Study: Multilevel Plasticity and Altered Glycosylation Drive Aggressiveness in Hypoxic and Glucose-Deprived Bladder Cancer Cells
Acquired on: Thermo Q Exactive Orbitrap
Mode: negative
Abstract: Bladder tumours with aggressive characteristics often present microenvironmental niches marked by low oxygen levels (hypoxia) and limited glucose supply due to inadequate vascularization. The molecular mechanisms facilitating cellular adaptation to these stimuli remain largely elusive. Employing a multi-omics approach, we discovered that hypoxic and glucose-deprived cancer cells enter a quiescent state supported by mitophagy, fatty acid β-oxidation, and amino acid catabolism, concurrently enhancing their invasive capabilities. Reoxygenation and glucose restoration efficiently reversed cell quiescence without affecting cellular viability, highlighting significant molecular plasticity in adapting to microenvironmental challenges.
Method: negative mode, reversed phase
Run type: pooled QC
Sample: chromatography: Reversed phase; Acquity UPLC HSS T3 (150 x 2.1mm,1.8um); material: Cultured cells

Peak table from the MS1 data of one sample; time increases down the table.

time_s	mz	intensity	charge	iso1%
561	766.5724	3.4e4	-	-
562	269.2131	2.9e5	1	21
562	110.0351	3.1e4	-	-
564	394.9320	4.8e4	-	-
564	101.0598	3.3e4	-	-
565	155.8651	3.7e5	-	-
565	201.8020	2.1e5	-	-
565	173.8286	1.3e5	-	-
565	112.9789	1.3e5	-	-
565	392.9350	6.8e4	-	-
565	154.8681	6.7e4	-	-
565	157.8621	6.1e4	-	-
565	198.8082	5.1e4	-	-
565	224.8271	5.0e4	-	-
565	196.8111	4.2e4	-	-
565	92.9269	3.4e4	-	-
565	323.2231	3.1e4	-	-
566	271.2287	4.7e5	-	-
566	193.8155	1.0e5	-	-
566	116.9339	6.2e4	-	-
566	222.8301	5.2e4	-	-
566	768.5220	4.4e4	-	-
566	229.0147	3.5e4	-	-
566	817.5839	3.2e4	-	-
566	168.1027	2.9e4	-	-
568	183.0011	2.0e5	-	-
568	146.9752	1.2e5	-	-
568	120.0558	3.5e4	-	-
569	125.8993	3.7e4	-	-
569	594.3798	3.7e4	-	-
572	275.1662	1.1e5	-	-
572	372.9893	7.8e4	-	-
572	346.9292	3.6e4	-	-
573	112.9775	1.9e5	-	-
573	390.9380	3.7e4	-	-
573	127.0392	3.2e4	-	-
575	182.9735	2.3e5	-	-
575	183.0038	2.0e5	-	-
575	146.9765	9.4e4	-	-
575	134.9037	9.3e4	-	-
575	408.9475	6.5e4	-	-
575	228.9748	3.7e4	-	-
575	197.7921	3.3e4	-	-
575	241.1450	3.2e4	-	-
575	231.0351	3.1e4	-	-
575	132.8584	3.0e4	-	-
575	143.0341	2.9e4	-	-
576	112.9922	1.6e5	-	-
576	109.0398	5.5e4	-	-
576	174.8393	4.6e4	-	-
576	172.8422	4.3e4	-	-
576	884.5400	3.9e4	-	-
576	762.5107	2.9e4	-	-
577	134.8848	1.0e5	-	-
577	128.0345	5.4e4	-	-
577	293.1413	3.7e4	-	-
577	136.8818	3.5e4	-	-
577	173.0454	3.2e4	-	-
579	112.9907	1.5e5	-	-
579	134.9017	1.1e5	-	-
579	156.8654	6.0e4	-	-
579	116.9345	5.9e4	-	-
579	125.8992	4.3e4	-	-
579	146.0201	3.4e4	-	-
579	136.9003	3.1e4	-	-
579	410.9446	3.1e4	-	-
580	745.5534	1.3e5	1	44
580	134.8880	5.5e4	-	-
581	404.9534	4.1e4	-	-
583	313.0795	5.5e4	-	-
584	406.9505	7.2e4	-	-
584	370.9924	5.4e4	-	-
584	144.9023	3.4e4	-	-
584	150.0301	3.2e4	-	-
586	374.9864	5.1e4	-	-
586	125.8992	4.2e4	-	-
586	230.0449	3.3e4	-	-
587	239.2021	9.4e4	-	-
588	251.2022	2.5e5	-	-
588	576.3343	1.3e5	1	29
590	187.0133	5.3e5	-	-
590	552.3690	7.3e4	1	37
590	256.2370	4.7e4	-	-
591	277.1816	2.3e5	1	16
594	277.2180	2.1e5	1	19
594	554.3851	3.2e4	-	-
595	128.9961	2.3e5	-	-
595	182.9803	1.1e5	-	-
596	165.0404	3.6e5	-	-
596	223.0286	2.4e5	-	-
596	140.9853	1.8e5	-	-
596	160.9350	1.7e5	-	-
596	240.0589	1.4e5	-	-
596	125.8993	6.6e4	-	-
596	339.2164	4.9e4	-	-
596	307.2056	4.7e4	-	-
596	356.2066	4.4e4	-	-
596	92.0243	4.0e4	-	-
596	103.0027	4.0e4	-	-
598	334.2246	6.2e4	-	-
